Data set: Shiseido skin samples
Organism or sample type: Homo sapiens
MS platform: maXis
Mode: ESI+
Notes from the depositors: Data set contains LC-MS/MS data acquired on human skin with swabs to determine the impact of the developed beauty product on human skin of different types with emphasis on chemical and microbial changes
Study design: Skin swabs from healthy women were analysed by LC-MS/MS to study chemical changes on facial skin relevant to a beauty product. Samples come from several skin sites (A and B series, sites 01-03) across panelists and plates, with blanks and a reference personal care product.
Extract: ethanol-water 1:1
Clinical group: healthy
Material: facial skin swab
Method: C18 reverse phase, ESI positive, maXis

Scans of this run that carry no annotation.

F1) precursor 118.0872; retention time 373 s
idx|mass/charge|INTENSITY
1|106.4978|32
2|118.0867|100

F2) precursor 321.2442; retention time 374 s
idx|mass/charge|INTENSITY
1|187.0863|10
2|215.9220|9
3|223.9331|9
4|245.8787|10
5|250.9421|10
6|263.2342|5
7|271.7499|15
8|272.8782|9
9|273.0709|8
10|277.0935|9
11|289.1136|6
12|299.1537|7
13|299.8926|6
14|303.0611|8
15|304.1831|5
16|319.1475|9
17|319.2282|7
18|321.2404|100

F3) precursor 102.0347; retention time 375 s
idx|mass/charge|INTENSITY
1|79.0191|63
2|84.9599|30
3|88.0238|100
4|89.0219|26
5|96.9104|5
6|97.0276|23

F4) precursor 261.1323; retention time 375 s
idx|mass/charge|INTENSITY
1|193.9494|8
2|214.9513|4
3|230.9113|4
4|239.1448|11
5|259.1268|9
6|261.1312|100

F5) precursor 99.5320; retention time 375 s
idx|mass/charge|INTENSITY
1|79.0183|36
2|88.0227|100
3|88.9022|13
4|97.0050|8
5|97.0243|35

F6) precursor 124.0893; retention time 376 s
idx|mass/charge|INTENSITY
1|83.1223|5
2|105.3454|2
3|106.9694|16
4|124.0862|100

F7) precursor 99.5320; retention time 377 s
idx|mass/charge|INTENSITY
1|79.0166|21
2|88.0233|100
3|99.5318|22

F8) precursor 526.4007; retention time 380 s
idx|mass/charge|INTENSITY
1|89.0589|41
2|151.1111|39
3|227.2035|89
4|228.2033|53
5|233.0666|41
6|251.0854|49
7|306.1567|35
8|334.1909|48
9|337.2104|38
10|361.3679|50
11|375.1805|35
12|419.2636|47
13|445.2888|37
14|506.8209|35
15|509.3659|54
16|510.3762|35
17|516.5586|40
18|526.3988|100

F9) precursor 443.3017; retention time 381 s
idx|mass/charge|INTENSITY
1|175.1322|6
2|202.9478|6
3|227.1260|6
4|239.0544|6
5|248.8280|6
6|266.1743|6
7|272.9344|8
8|283.2655|7
9|304.2346|16
10|358.3653|7
11|401.1605|9
12|408.0911|6
13|409.2144|6
14|420.1748|6
15|433.2168|10
16|435.2341|6
17|437.1922|7
18|443.2966|100

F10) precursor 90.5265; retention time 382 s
idx|mass/charge|INTENSITY
1|88.0246|100
2|90.5279|73

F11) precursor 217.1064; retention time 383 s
idx|mass/charge|INTENSITY
1|116.9839|15
2|119.0802|14
3|145.0929|3
4|161.1320|13
5|167.0232|14
6|173.0481|10
7|195.1089|6
8|205.0883|16
9|217.1045|100

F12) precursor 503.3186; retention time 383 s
idx|mass/charge|INTENSITY
1|85.0851|39
2|89.0728|38
3|183.0802|40
4|243.1465|38
5|254.1382|39
6|284.8658|47
7|298.1765|47
8|318.0534|47
9|351.2031|100
10|359.6880|46
11|364.2558|43
12|421.6903|39
13|432.8484|41
14|446.7562|40
15|465.2678|58
16|474.2211|41
17|481.2847|49
18|503.3153|65

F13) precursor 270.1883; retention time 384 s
idx|mass/charge|INTENSITY
1|95.0841|21
2|109.1012|30
3|111.1218|18
4|149.1319|17
5|157.9244|23
6|167.1422|22
7|206.8776|6
8|209.0846|25
9|209.1860|20
10|212.1380|22
11|214.1557|100
12|215.1852|18
13|227.1988|18
14|230.1355|13
15|233.2294|19
16|250.9374|18
17|251.2332|22

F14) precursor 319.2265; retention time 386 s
idx|mass/charge|INTENSITY
1|115.0054|36
2|163.1472|24
3|177.1592|46
4|189.1636|44
5|192.1156|58
6|195.0388|28
7|205.9188|28
8|211.2127|60
9|212.2149|37
10|234.8706|31
11|248.9869|25
12|279.2226|25
13|285.2055|24
14|285.2401|65
15|286.2572|33
16|296.0707|43
17|303.2658|100
18|307.0077|43

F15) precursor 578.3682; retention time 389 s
idx|mass/charge|INTENSITY
1|89.0587|55
2|127.0735|28
3|133.0885|44
4|170.0816|29
5|201.0686|34
6|225.1594|35
7|243.0646|28
8|253.2155|100
9|280.9247|39
10|309.1625|29
11|310.1654|39
12|385.1059|29
13|420.2521|28
14|486.2679|34
15|575.3437|41
16|575.3693|37
17|575.4164|71
18|575.8839|53

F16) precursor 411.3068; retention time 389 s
idx|mass/charge|INTENSITY
1|147.1186|11
2|172.9958|14
3|221.0707|10
4|284.8814|8
5|293.1727|11
6|298.0372|9
7|332.2007|14
8|337.1395|9
9|355.1895|5
10|371.2161|14
11|375.1763|7
12|375.8851|14
13|386.3878|10
14|388.8915|10
15|406.0404|7
16|409.2228|7
17|409.2708|35
18|411.3103|100

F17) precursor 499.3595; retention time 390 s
idx|mass/charge|INTENSITY
1|85.1039|33
2|89.0616|29
3|139.0771|30
4|188.1019|36
5|194.9079|33
6|199.1388|33
7|217.1374|34
8|221.1435|56
9|304.1127|33
10|333.1967|38
11|397.2303|32
12|476.2874|70
13|491.9467|35
14|493.7868|30
15|496.8094|38
16|497.3127|100
17|497.3674|40
18|499.3640|87

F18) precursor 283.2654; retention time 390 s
idx|mass/charge|INTENSITY
1|100.0861|63
2|137.1299|94
3|143.1062|51
4|153.1269|71
5|167.1438|64
6|184.0443|66
7|190.1665|100
8|191.1759|91
9|194.9120|67
10|200.1694|52
11|211.0587|72
12|212.9236|71
13|240.2705|66
14|249.1105|75
15|263.1334|81
16|263.8989|63
17|264.2238|55
18|281.1684|97

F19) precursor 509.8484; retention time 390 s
idx|mass/charge|INTENSITY
1|85.1023|48
2|133.0865|100
3|177.1157|76
4|189.1543|41
5|214.2438|38
6|241.2265|38
7|253.2145|48
8|272.1974|53
9|305.1557|40
10|338.7354|47
11|362.9195|55
12|417.2470|48
13|459.1897|51
14|487.3065|48
15|501.3239|74
16|501.8376|40
17|507.4940|68
18|508.0104|42

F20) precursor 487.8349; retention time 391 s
idx|mass/charge|INTENSITY
1|131.0853|60
2|133.0856|68
3|196.0835|76
4|211.1158|63
5|223.1633|66
6|227.0204|66
7|239.1436|86
8|293.2117|63
9|301.8445|72
10|303.1946|74
11|333.1959|100
12|395.2235|84
13|426.8540|79
14|456.6552|75
15|459.3054|65
16|479.2156|75
17|479.3271|95
18|482.2003|70

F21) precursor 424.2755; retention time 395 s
idx|mass/charge|INTENSITY
1|203.9349|41
2|214.1610|26
3|215.1636|40
4|230.1012|48
5|233.0697|38
6|234.0800|53
7|251.2041|31
8|263.0783|37
9|310.2069|36
10|324.3116|39
11|326.9048|31
12|333.2377|26
13|341.1736|43
14|368.8766|68
15|391.8733|33
16|397.2227|36
17|405.3200|44
18|424.2802|100

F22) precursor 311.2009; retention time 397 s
idx|mass/charge|INTENSITY
1|95.0858|7
2|100.0491|7
3|111.1157|13
4|121.1039|6
5|167.1436|7
6|176.0625|6
7|179.1400|4
8|207.0954|7
9|208.0560|9
10|233.0760|5
11|263.0241|5
12|273.2536|6
13|289.1121|6
14|289.6848|6
15|291.2664|5
16|293.2473|6
17|309.1260|5
18|311.1977|100

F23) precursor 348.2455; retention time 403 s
idx|mass/charge|INTENSITY
1|76.0385|53
2|121.1001|49
3|163.1451|56
4|185.0409|43
5|205.0405|52
6|223.0457|100
7|261.2280|48
8|269.9170|50
9|275.0435|49
10|291.1639|39
11|311.1823|99
12|312.1955|95
13|313.1800|53
14|329.2719|50
15|330.8901|61
16|331.3018|84
17|339.0498|56
18|348.2421|41

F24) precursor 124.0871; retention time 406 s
idx|mass/charge|INTENSITY
1|108.0603|27
2|124.0862|100

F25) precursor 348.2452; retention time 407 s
idx|mass/charge|INTENSITY
1|107.0911|36
2|111.0809|60
3|139.1134|33
4|223.0457|33
5|225.2224|29
6|233.1903|42
7|237.2160|53
8|255.2332|53
9|256.2283|30
10|263.0437|32
11|263.1699|32
12|284.1812|36
13|293.1794|84
14|309.9743|29
15|311.1952|48
16|311.2748|34
17|314.6819|29
18|329.2802|100

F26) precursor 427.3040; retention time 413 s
idx|mass/charge|INTENSITY
1|95.0474|5
2|168.0783|6
3|187.0707|7
4|254.0287|4
5|273.1293|4
6|299.1931|5
7|311.8895|8
8|316.2863|7
9|317.1949|10
10|329.8943|7
11|347.8734|5
12|371.4098|2
13|381.3525|6
14|387.2091|8
15|391.2004|7
16|420.2089|4
17|425.3014|4
18|427.3053|100

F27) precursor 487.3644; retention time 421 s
idx|mass/charge|INTENSITY
1|109.1044|9
2|121.0983|11
3|145.1032|12
4|217.1033|10
5|222.9032|10
6|269.8730|11
7|281.1625|9
8|283.1206|12
9|288.2629|12
10|291.1182|12
11|291.1774|11
12|341.3030|10
13|350.8538|10
14|393.2244|11
15|397.9670|9
16|406.0311|14
17|485.1055|27
18|487.3599|100

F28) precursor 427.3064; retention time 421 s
idx|mass/charge|INTENSITY
1|113.1310|3
2|172.9951|3
3|190.0472|5
4|253.1768|3
5|257.1520|5
6|260.8947|3
7|266.9517|4
8|271.1830|3
9|287.2025|3
10|295.1137|3
11|325.3276|9
12|369.1935|4
13|377.1876|4
14|381.3228|5
15|401.1882|3
16|406.9800|4
17|410.3501|4
18|427.3028|100

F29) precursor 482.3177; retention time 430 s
idx|mass/charge|INTENSITY
1|133.0851|59
2|178.0997|37
3|206.1505|37
4|227.1644|34
5|235.0196|30
6|254.1460|45
7|254.8824|30
8|296.3069|48
9|301.2643|37
10|321.1730|38
11|331.2092|40
12|345.1720|30
13|359.2534|35
14|432.8695|38
15|433.2601|36
16|434.3098|39
17|471.8225|77
18|480.4040|100

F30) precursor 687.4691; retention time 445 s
idx|mass/charge|INTENSITY
1|90.0608|1
2|103.0732|1
3|111.0110|2
4|159.1172|1
5|205.0024|1
6|309.2741|1
7|311.2939|2
8|322.2019|1
9|339.3186|2
10|419.2220|2
11|560.9513|1
12|579.1863|1
13|601.0955|1
14|620.0884|1
15|677.3467|1
16|684.8783|1
17|685.4001|2
18|687.4647|100

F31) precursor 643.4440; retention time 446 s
idx|mass/charge|INTENSITY
1|109.0662|1
2|124.0813|1
3|133.0886|1
4|195.0649|1
5|232.1288|1
6|256.2364|1
7|272.2711|1
8|279.1728|1
9|309.2781|2
10|311.2969|1
11|313.2711|1
12|358.7283|1
13|375.1961|1
14|425.9683|1
15|471.3079|1
16|493.4117|1
17|640.5716|1
18|643.4391|100

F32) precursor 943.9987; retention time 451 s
idx|mass/charge|INTENSITY
1|283.2674|7
2|396.2561|8
3|402.0190|7
4|403.1698|6
5|406.9893|7
6|580.2814|7
7|603.3240|6
8|610.3371|6
9|638.0734|6
10|674.4604|7
11|731.5070|6
12|811.2064|11
13|813.4847|6
14|915.9807|8
15|940.6207|8
16|941.0234|7
17|941.6403|20
18|943.9941|100

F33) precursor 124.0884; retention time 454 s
idx|mass/charge|INTENSITY
1|107.0681|7
2|124.0874|100

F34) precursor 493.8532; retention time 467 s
idx|mass/charge|INTENSITY
1|89.0594|57
2|101.0578|53
3|112.9540|47
4|177.1089|55
5|211.1296|42
6|254.1429|88
7|255.1564|55
8|283.1690|71
9|311.1997|45
10|313.7658|62
11|317.2409|51
12|328.8124|47
13|333.2144|51
14|377.2118|100
15|382.7162|69
16|439.3408|23
17|470.0157|58
18|475.3228|49

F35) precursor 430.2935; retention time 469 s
idx|mass/charge|INTENSITY
1|99.0452|7
2|133.0854|5
3|170.2018|5
4|175.0975|6
5|210.1110|3
6|271.1516|4
7|287.1413|5
8|297.0158|6
9|298.7704|3
10|307.1704|6
11|370.7936|4
12|387.2726|5
13|392.8561|3
14|393.2280|4
15|412.3123|5
16|420.7026|3
17|428.2888|6
18|430.2910|100

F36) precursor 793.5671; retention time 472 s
idx|mass/charge|INTENSITY
1|90.0614|2
2|171.1184|3
3|249.1051|2
4|309.2878|2
5|353.2878|2
6|435.2440|3
7|448.7820|2
8|471.3731|2
9|480.3357|2
10|608.4015|2
11|666.4445|2
12|694.9408|2
13|707.4619|2
14|709.0761|2
15|779.5933|2
16|790.4963|2
17|791.5434|6
18|793.5652|100

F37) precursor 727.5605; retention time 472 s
idx|mass/charge|INTENSITY
1|87.0419|17
2|95.0874|21
3|133.0836|32
4|162.0867|21
5|177.1134|31
6|178.1377|23
7|217.0045|20
8|219.1249|16
9|311.2913|36
10|357.3397|32
11|455.3193|19
12|463.3488|17
13|503.2792|20
14|535.3192|16
15|558.4100|17
16|710.6801|17
17|724.5116|20
18|727.5640|100

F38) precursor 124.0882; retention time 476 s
idx|mass/charge|INTENSITY
1|106.9853|5
2|124.0873|100

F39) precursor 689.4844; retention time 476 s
idx|mass/charge|INTENSITY
1|90.0629|22
2|142.9338|12
3|184.8838|11
4|278.9066|13
5|295.2702|10
6|302.8300|14
7|361.3163|20
8|406.3335|12
9|452.2433|10
10|513.2495|13
11|522.3801|11
12|531.3543|11
13|535.3000|16
14|580.7495|12
15|585.3994|10
16|595.4705|12
17|687.4621|100
18|689.4826|49

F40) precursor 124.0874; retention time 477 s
idx|mass/charge|INTENSITY
1|123.0570|3
2|123.0904|4
3|124.0361|16
4|124.0876|100

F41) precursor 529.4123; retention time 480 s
idx|mass/charge|INTENSITY
1|115.9650|11
2|130.0385|6
3|147.0470|5
4|185.8873|3
5|204.1843|9
6|207.1038|5
7|213.1307|8
8|231.1259|5
9|350.3459|6
10|359.0168|3
11|383.1973|9
12|447.7642|8
13|477.3930|6
14|499.3381|4
15|526.3703|12
16|526.4658|3
17|527.3894|39
18|529.4071|100

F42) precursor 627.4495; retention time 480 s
idx|mass/charge|INTENSITY
1|158.9613|4
2|184.1064|6
3|269.2462|7
4|283.2641|11
5|299.1882|5
6|325.2781|5
7|339.7011|5
8|347.7517|4
9|427.2933|4
10|428.2270|6
11|467.2122|6
12|493.3608|8
13|498.7890|5
14|499.3458|6
15|509.3114|6
16|624.3461|5
17|625.3568|5
18|627.4414|100

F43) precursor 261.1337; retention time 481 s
idx|mass/charge|INTENSITY
1|185.8872|7
2|220.8628|8
3|233.9046|11
4|254.9020|7
5|261.1327|100

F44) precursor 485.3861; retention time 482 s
idx|mass/charge|INTENSITY
1|145.1095|37
2|198.1213|21
3|203.0883|9
4|213.8841|24
5|230.0057|14
6|281.2487|20
7|312.9977|19
8|338.1297|25
9|420.8055|25
10|443.7574|11
11|449.1687|19
12|461.8460|27
13|466.6754|5
14|469.3506|22
15|483.3089|25
16|483.3587|29
17|485.3808|100

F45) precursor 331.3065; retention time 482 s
idx|mass/charge|INTENSITY
1|131.0926|28
2|191.1786|27
3|237.2167|27
4|262.8805|26
5|310.8553|24
6|313.2950|30
7|331.3029|100

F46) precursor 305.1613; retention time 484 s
idx|mass/charge|INTENSITY
1|163.9111|7
2|220.9346|7
3|240.8709|6
4|263.8831|5
5|281.9060|11
6|305.1606|100

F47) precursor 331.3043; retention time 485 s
idx|mass/charge|INTENSITY
1|95.0163|21
2|147.0834|39
3|161.1245|27
4|263.2483|18
5|313.2962|30
6|331.3059|100

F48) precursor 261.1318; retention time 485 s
idx|mass/charge|INTENSITY
1|159.0379|8
2|160.9233|2
3|174.9005|8
4|184.8908|13
5|236.8912|7
6|238.1505|8
7|251.9110|9
8|261.1338|100

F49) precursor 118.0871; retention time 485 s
idx|mass/charge|INTENSITY
1|92.0056|16
2|118.0882|100

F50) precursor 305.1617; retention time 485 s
idx|mass/charge|INTENSITY
1|116.9635|16
2|169.2094|3
3|215.8930|10
4|262.1246|9
5|263.8982|32
6|305.1576|100

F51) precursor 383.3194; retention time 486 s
idx|mass/charge|INTENSITY
1|81.0712|27
2|109.1051|18
3|163.1459|18
4|179.9756|19
5|185.8900|20
6|191.0879|21
7|241.1025|7
8|289.2101|19
9|338.3413|16
10|383.3181|100

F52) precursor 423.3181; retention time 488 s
idx|mass/charge|INTENSITY
1|140.9753|32
2|204.0195|5
3|218.1006|24
4|226.9608|17
5|328.7936|21
6|331.9758|16
7|347.0540|12
8|382.2192|8
9|404.9071|10
10|421.3510|21
11|423.3199|100

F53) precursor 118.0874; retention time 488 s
idx|mass/charge|INTENSITY
1|118.0856|100
2|118.2081|6
3|118.5287|7

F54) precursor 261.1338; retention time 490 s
idx|mass/charge|INTENSITY
1|98.9761|10
2|134.9944|7
3|153.9786|8
4|207.1040|5
5|243.0853|7
6|245.1639|12
7|261.1308|100

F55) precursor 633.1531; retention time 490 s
idx|mass/charge|INTENSITY
1|133.0876|24
2|151.0095|11
3|179.0376|10
4|207.1329|10
5|217.1081|14
6|220.0031|12
7|239.1516|12
8|280.1520|10
9|299.0779|12
10|351.2368|10
11|379.2526|12
12|385.3660|11
13|499.5827|21
14|588.1038|10
15|595.7008|15
16|631.0256|14
17|631.4410|18
18|633.1528|100

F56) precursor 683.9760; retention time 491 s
idx|mass/charge|INTENSITY
1|99.1186|100
2|107.0662|59
3|166.0858|72
4|222.1476|82
5|230.2039|72
6|253.2908|59
7|279.0935|81
8|285.2135|66
9|300.7843|62
10|321.1258|65
11|327.2140|90
12|391.7861|77
13|393.2131|66
14|426.3322|65
15|479.2371|59
16|560.3069|98
17|656.3921|80
18|682.0084|70

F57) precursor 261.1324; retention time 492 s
idx|mass/charge|INTENSITY
1|166.9800|3
2|254.9100|8
3|257.9825|6
4|261.1324|100

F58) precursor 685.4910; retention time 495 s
idx|mass/charge|INTENSITY
1|291.2142|12
2|311.1461|10
3|323.1447|8
4|344.8339|13
5|405.3481|10
6|430.2950|8
7|469.0713|9
8|548.7247|9
9|598.4001|18
10|599.3932|12
11|642.7346|9
12|662.0093|11
13|681.7583|11
14|682.4854|8
15|682.6282|9
16|683.4344|12
17|683.9125|10
18|685.4855|100

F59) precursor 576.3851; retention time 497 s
idx|mass/charge|INTENSITY
1|89.0623|5
2|155.1805|6
3|175.0945|6
4|177.1126|6
5|201.8650|5
6|233.1206|5
7|342.3393|5
8|377.2133|9
9|436.2345|5
10|455.3055|5
11|485.3373|5
12|525.2839|7
13|558.6203|5
14|566.3910|6
15|572.2733|7
16|573.4406|6
17|574.4062|11
18|576.3829|100

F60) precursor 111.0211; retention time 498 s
idx|mass/charge|INTENSITY
1|110.0696|100
2|110.9598|7
3|111.0667|45
4|111.0852|26
5|111.1100|24

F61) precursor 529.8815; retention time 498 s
idx|mass/charge|INTENSITY
1|89.0601|100
2|127.0406|27
3|133.0821|43
4|134.0878|23
5|166.0865|29
6|177.1145|69
7|232.1189|27
8|250.1985|28
9|295.6956|24
10|377.2204|44
11|395.2287|29
12|443.3167|28
13|493.3880|32
14|499.8437|28
15|521.3628|88
16|521.8738|24
17|522.3681|30
18|527.3829|36

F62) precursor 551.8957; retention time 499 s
idx|mass/charge|INTENSITY
1|95.0077|81
2|131.0705|100
3|175.1059|66
4|194.9963|69
5|199.1673|77
6|225.0529|62
7|324.8395|68
8|331.1697|67
9|338.0831|74
10|371.0559|83
11|387.1951|70
12|415.1162|68
13|467.9311|73
14|491.4384|82
15|511.8251|81
16|526.6948|84
17|549.2587|94
18|549.4135|84

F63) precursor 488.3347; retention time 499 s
idx|mass/charge|INTENSITY
1|89.0596|79
2|179.1733|18
3|180.8949|36
4|209.8932|53
5|222.0306|10
6|226.8940|48
7|235.1405|58
8|322.0797|61
9|393.2188|34
10|421.2347|34
11|427.2194|53
12|437.7029|100
13|441.0561|44
14|459.4224|70
15|460.7855|70
16|471.3775|45
17|481.2658|54
18|486.3336|66

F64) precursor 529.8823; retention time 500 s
idx|mass/charge|INTENSITY
1|190.9057|96
2|226.9520|67
3|331.9010|18
4|339.3055|19
5|373.7152|100
6|444.2908|59
7|471.3206|55
8|484.3023|67
9|492.7377|53
10|521.3766|88
11|522.8829|23
12|527.2990|67
13|529.8862|43

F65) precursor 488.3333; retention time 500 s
idx|mass/charge|INTENSITY
1|89.0582|11
2|99.0786|5
3|111.1188|4
4|155.1821|6
5|233.1177|5
6|234.1159|3
7|317.8589|7
8|333.1872|6
9|341.3408|6
10|342.3443|5
11|350.3438|4
12|363.7945|4
13|437.2343|6
14|445.2816|5
15|477.8413|6
16|482.2726|9
17|488.3307|100

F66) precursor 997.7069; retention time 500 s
idx|mass/charge|INTENSITY
1|251.1650|5
2|289.8351|7
3|309.2739|8
4|338.2058|7
5|346.7796|8
6|350.9707|6
7|395.3023|8
8|441.2898|6
9|447.3094|5
10|689.0060|4
11|725.4361|6
12|791.5150|6
13|876.6204|6
14|994.6541|5
15|994.7481|5
16|994.8604|4
17|995.7551|5
18|997.7042|100

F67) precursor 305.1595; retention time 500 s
idx|mass/charge|INTENSITY
1|165.9302|12
2|230.8944|10
3|239.1053|11
4|247.8686|5
5|275.1425|13
6|280.9033|16
7|281.8978|8
8|305.1581|100

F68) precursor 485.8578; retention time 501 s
idx|mass/charge|INTENSITY
1|89.0596|100
2|133.0856|41
3|157.1040|35
4|166.0914|36
5|188.1127|38
6|210.1181|42
7|215.0958|34
8|298.3169|33
9|316.1883|37
10|341.3426|64
11|351.6974|34
12|370.2623|42
13|463.2502|39
14|467.3249|42
15|467.7542|44
16|477.3432|73
17|481.2590|35
18|483.3612|37

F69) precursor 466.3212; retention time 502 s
idx|mass/charge|INTENSITY
1|85.0986|11
2|89.0595|22
3|133.0882|22
4|178.1317|11
5|188.1035|11
6|199.0801|8
7|257.2500|8
8|276.1516|3
9|299.2995|12
10|329.1843|26
11|399.2662|11
12|419.2274|9
13|423.7246|8
14|432.3947|13
15|448.4169|11
16|455.8243|10
17|466.3173|100

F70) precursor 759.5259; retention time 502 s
idx|mass/charge|INTENSITY
1|109.0670|13
2|115.0771|10
3|193.1712|12
4|233.1669|7
5|257.1399|8
6|299.2443|7
7|311.2865|7
8|466.3067|7
9|486.6830|8
10|586.0153|7
11|619.3627|11
12|661.4625|7
13|714.5160|7
14|727.8439|8
15|750.4830|8
16|755.7302|7
17|756.4780|11
18|759.5168|100

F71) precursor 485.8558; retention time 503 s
idx|mass/charge|INTENSITY
1|171.0817|47
2|184.8822|54
3|190.9000|66
4|200.1268|42
5|211.0930|72
6|416.8749|66
7|417.9817|42
8|423.4068|57
9|430.8024|50
10|466.7242|13
11|483.2969|37
12|483.3572|100

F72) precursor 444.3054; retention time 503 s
idx|mass/charge|INTENSITY
1|191.0065|21
2|242.9204|6
3|254.2034|9
4|289.1669|13
5|409.2896|11
6|437.2295|9
7|444.3084|100

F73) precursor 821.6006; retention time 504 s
idx|mass/charge|INTENSITY
1|171.1371|1
2|212.0819|1
3|218.1349|1
4|227.1318|1
5|309.2789|1
6|417.2682|1
7|473.9900|1
8|556.8825|1
9|639.4822|1
10|657.4753|1
11|718.4351|1
12|735.5060|1
13|817.6384|1
14|818.6445|1
15|819.5481|1
16|819.6411|1
17|819.8106|1
18|821.5942|100

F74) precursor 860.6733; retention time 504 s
idx|mass/charge|INTENSITY
1|89.0554|12
2|215.1783|11
3|222.9737|9
4|284.2591|11
5|313.3102|10
6|341.3031|10
7|378.9445|10
8|403.2104|10
9|439.8889|10
10|486.2904|13
11|705.5140|13
12|745.4584|16
13|763.4897|12
14|817.7535|18
15|845.6506|11
16|857.8139|12
17|858.7936|12
18|860.6759|100
